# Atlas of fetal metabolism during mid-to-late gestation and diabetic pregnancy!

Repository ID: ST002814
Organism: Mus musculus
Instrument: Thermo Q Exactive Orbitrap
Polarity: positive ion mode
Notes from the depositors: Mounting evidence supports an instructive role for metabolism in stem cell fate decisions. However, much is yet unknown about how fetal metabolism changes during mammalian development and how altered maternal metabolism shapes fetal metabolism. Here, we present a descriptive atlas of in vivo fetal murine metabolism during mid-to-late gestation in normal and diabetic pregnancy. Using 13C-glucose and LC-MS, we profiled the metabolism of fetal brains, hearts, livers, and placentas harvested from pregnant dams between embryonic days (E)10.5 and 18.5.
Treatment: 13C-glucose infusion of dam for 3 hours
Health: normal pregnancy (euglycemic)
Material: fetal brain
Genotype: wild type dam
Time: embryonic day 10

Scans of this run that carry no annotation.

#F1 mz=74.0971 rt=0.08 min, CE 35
74.0971:100
74.1151:2
74.0609:1

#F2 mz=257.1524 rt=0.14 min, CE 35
212.0950:100

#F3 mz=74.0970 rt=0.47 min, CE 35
74.0971:100
51.0581:1

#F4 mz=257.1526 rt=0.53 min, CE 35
212.0949:100
194.1370:2

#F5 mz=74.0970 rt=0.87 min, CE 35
74.0971:100
54.0563:1

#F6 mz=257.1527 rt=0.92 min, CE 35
212.0950:100
194.1370:4
240.1430:3
194.1182:2

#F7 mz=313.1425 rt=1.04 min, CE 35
91.0547:100
149.0232:47
193.1336:12
176.1076:4
221.1297:4
91.0295:2
91.0776:2

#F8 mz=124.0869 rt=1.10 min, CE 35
124.0871:100
83.0614:2

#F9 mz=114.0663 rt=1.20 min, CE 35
114.0664:100
86.0720:12

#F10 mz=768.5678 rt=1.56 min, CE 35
375.1714:100
319.1090:59
184.0733:17
263.0462:15
57.0706:5
431.2347:3

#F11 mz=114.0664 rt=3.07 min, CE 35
114.0915:100
114.0664:61
114.0557:13
114.0386:7

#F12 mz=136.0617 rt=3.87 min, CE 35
136.0618:100
119.0354:1
